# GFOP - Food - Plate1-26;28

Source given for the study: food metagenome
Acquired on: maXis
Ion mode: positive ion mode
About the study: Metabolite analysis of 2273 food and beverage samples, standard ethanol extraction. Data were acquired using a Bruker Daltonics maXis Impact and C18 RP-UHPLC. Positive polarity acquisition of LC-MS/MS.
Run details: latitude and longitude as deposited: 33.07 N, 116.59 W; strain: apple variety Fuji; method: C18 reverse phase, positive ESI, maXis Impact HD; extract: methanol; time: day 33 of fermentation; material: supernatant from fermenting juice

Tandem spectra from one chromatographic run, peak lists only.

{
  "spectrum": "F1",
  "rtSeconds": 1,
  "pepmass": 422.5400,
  "masses": [149.0125, 131.0017, 167.0236, 393.9713, 112.9912, 98.9760, 415.9730, 413.9782, 116.9857, 331.9558],
  "heights": [1000, 817, 701, 109, 109, 96, 88, 86, 74, 72]
}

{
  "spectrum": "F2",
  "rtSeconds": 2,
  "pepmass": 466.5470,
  "masses": [131.0022, 149.0126, 377.0172, 167.0214, 189.0056, 98.9765, 170.9951, 201.0065],
  "heights": [1000, 860, 535, 473, 448, 432, 366, 342]
}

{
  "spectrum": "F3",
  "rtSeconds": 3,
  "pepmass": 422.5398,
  "masses": [149.0120, 131.0023, 167.0232, 277.0602, 112.9926, 415.9828, 98.9745, 221.0310, 393.9718, 297.9944],
  "heights": [1000, 888, 421, 147, 115, 114, 106, 91, 88, 85]
}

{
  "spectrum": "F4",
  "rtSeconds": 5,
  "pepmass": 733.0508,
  "masses": [622.0293, 644.0126, 377.0170, 131.0022, 149.0123, 167.0229, 602.0212, 115.0363, 623.0330, 397.0287],
  "heights": [1000, 379, 312, 308, 250, 217, 118, 80, 68, 50]
}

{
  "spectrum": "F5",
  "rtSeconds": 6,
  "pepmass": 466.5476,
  "masses": [149.0137, 131.0014, 201.0073, 167.0243, 146.9971, 98.9751, 189.0057, 237.0288],
  "heights": [1000, 611, 421, 401, 395, 353, 255, 255]
}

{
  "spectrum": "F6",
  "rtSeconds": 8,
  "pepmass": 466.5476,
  "masses": [149.0148, 131.0023, 170.9974, 167.0239, 191.0230, 182.9952, 189.0043, 116.9877],
  "heights": [1000, 666, 500, 497, 479, 345, 272, 269]
}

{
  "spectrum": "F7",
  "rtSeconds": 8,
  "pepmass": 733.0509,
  "masses": [622.0292, 377.0175, 644.0101, 149.0126, 131.0016, 167.0233, 623.0292, 386.0248, 602.0186, 397.0288],
  "heights": [1000, 454, 391, 358, 332, 172, 149, 120, 87, 53]
}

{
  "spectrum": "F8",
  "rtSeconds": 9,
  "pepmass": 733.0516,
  "masses": [622.0297, 149.0114, 131.0016, 644.0106, 377.0182, 167.0226, 623.0377, 602.0204, 115.0369, 386.0198],
  "heights": [1000, 403, 388, 318, 318, 304, 150, 93, 64, 60]
}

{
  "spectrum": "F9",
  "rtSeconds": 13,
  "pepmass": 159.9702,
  "masses": [121.0349, 133.0352, 103.0243, 151.0466, 115.0252, 85.0141, 105.0034, 86.9929, 131.0191, 134.0374],
  "heights": [1000, 938, 721, 560, 340, 301, 298, 224, 172, 166]
}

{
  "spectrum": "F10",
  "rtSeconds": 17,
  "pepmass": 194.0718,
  "masses": [119.0197, 157.0353, 133.0349, 161.0295, 101.0085, 137.0292, 175.0456, 143.0197, 145.0356, 131.0197],
  "heights": [1000, 843, 593, 593, 589, 493, 444, 413, 390, 374]
}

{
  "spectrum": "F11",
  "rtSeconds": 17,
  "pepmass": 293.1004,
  "masses": [202.0605, 129.0313, 156.0374, 138.0364, 171.0423, 193.0555, 120.0262, 239.0444, 150.0372, 165.0424],
  "heights": [1000, 274, 260, 188, 167, 167, 132, 103, 99, 81]
}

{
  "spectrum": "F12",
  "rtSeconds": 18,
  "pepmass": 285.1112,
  "masses": [194.0720, 223.0668, 148.0477, 185.0665, 195.0720, 133.0423, 241.0772, 205.0559, 163.0526, 157.0367],
  "heights": [1000, 313, 193, 178, 171, 164, 130, 109, 106, 98]
}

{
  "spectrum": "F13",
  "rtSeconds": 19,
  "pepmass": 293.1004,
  "masses": [202.0608, 129.0316, 156.0372, 138.0365, 120.0263, 171.0428, 193.0559, 239.0444, 165.0423, 150.0369],
  "heights": [1000, 371, 269, 234, 220, 194, 152, 120, 114, 98]
}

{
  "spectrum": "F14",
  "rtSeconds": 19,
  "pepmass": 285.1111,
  "masses": [194.0718, 223.0677, 185.0665, 195.0713, 148.0483, 133.0426, 241.0778, 157.0523, 205.0561, 142.0480],
  "heights": [1000, 285, 187, 167, 158, 143, 124, 118, 118, 115]
}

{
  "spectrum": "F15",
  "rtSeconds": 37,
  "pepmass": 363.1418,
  "masses": [304.0936, 278.1152, 260.1024, 305.0975, 86.0345, 220.1202, 205.0753, 279.1158, 177.0188, 202.0602],
  "heights": [1000, 477, 271, 220, 175, 97, 95, 88, 87, 78]
}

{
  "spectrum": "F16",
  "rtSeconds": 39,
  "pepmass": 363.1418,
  "masses": [304.0941, 278.1137, 260.1036, 86.0357, 305.0979, 205.0704, 203.0556, 202.0590, 150.0547, 147.0425],
  "heights": [1000, 500, 319, 126, 121, 84, 68, 65, 60, 60]
}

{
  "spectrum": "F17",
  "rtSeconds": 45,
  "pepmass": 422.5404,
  "masses": [131.0022, 149.0126, 167.0233, 393.9713, 331.9538, 112.9896, 243.0483, 205.0692, 191.0648, 413.9732],
  "heights": [1000, 954, 386, 158, 151, 142, 138, 135, 134, 132]
}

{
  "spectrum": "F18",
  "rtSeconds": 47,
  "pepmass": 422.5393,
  "masses": [149.0129, 131.0017, 167.0228, 243.0528, 205.0655, 203.0276, 221.0362, 98.9761, 415.9733, 291.9363],
  "heights": [1000, 849, 390, 338, 165, 161, 153, 136, 111, 107]
}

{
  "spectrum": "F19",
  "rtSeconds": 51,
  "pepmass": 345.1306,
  "masses": [345.1312, 185.1156, 302.1263, 284.1134, 327.1203, 259.1197, 132.0459, 151.0612, 150.0553, 194.0688],
  "heights": [1000, 441, 426, 351, 275, 271, 150, 97, 96, 96]
}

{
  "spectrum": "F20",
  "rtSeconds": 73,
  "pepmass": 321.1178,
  "masses": [164.9847, 205.0163, 177.0220, 148.9930, 162.9921, 145.0861, 261.0417, 229.0151, 249.0068, 131.0025],
  "heights": [1000, 217, 153, 133, 116, 108, 105, 92, 89, 86]
}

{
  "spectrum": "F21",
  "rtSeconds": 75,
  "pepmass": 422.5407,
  "masses": [149.0128, 131.0021, 167.0222, 112.9905, 98.9748, 393.9702, 116.9878, 307.0696, 395.9623, 191.0225],
  "heights": [1000, 934, 557, 233, 188, 123, 111, 91, 84, 83]
}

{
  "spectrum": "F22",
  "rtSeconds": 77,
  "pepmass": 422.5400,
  "masses": [149.0122, 131.0013, 167.0232, 112.9910, 295.0602, 351.9631, 116.9878, 58.9620, 393.9707, 98.9768],
  "heights": [1000, 567, 390, 139, 120, 93, 80, 77, 72, 67]
}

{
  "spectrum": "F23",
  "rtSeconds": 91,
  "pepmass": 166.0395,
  "masses": [123.0449, 91.0521, 124.0484, 105.0372, 146.9976, 95.0501, 78.9943],
  "heights": [1000, 130, 110, 102, 71, 50, 40]
}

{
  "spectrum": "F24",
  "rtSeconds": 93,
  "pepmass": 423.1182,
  "masses": [221.0340, 277.0600, 203.0235, 239.0446, 185.0126, 331.0699, 278.0637, 222.0372, 249.0279, 149.0117],
  "heights": [1000, 704, 511, 196, 187, 98, 75, 74, 68, 60]
}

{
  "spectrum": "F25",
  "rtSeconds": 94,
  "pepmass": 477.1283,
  "masses": [221.0340, 203.0233, 331.0708, 239.0434, 349.0808, 185.0129, 123.0444, 202.0417, 257.0333, 211.0445],
  "heights": [1000, 487, 382, 201, 187, 170, 137, 137, 136, 99]
}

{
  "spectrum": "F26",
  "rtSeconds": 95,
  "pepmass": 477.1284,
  "masses": [221.0340, 203.0234, 331.0710, 239.0441, 349.0810, 185.0127, 257.0343, 202.0420, 123.0446, 165.0556],
  "heights": [1000, 502, 373, 197, 195, 179, 146, 135, 135, 87]
}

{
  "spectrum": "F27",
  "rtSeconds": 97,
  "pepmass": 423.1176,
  "masses": [221.0340, 277.0604, 203.0233, 239.0443, 185.0124, 331.0704, 278.0642, 349.0816, 249.0292, 222.0370],
  "heights": [1000, 802, 504, 224, 180, 94, 86, 77, 73, 68]
}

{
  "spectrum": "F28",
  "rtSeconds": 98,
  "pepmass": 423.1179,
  "masses": [221.0339, 277.0605, 203.0235, 239.0444, 185.0128, 331.0715, 249.0288, 222.0373, 278.0639, 149.0120],
  "heights": [1000, 648, 486, 176, 160, 89, 88, 62, 59, 52]
}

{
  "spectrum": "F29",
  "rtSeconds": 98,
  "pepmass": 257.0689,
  "masses": [193.0023, 174.9917, 221.0344, 147.0136, 156.9810, 156.0185, 115.0158, 123.0445, 101.0231, 134.0236],
  "heights": [1000, 801, 778, 693, 570, 555, 515, 515, 513, 436]
}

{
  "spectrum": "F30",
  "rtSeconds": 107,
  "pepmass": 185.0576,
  "masses": [93.0211, 84.0152, 99.0205, 149.0122, 112.0299, 134.0253, 128.9850, 146.9976, 131.0031, 174.9920],
  "heights": [1000, 221, 211, 186, 177, 162, 141, 129, 121, 119]
}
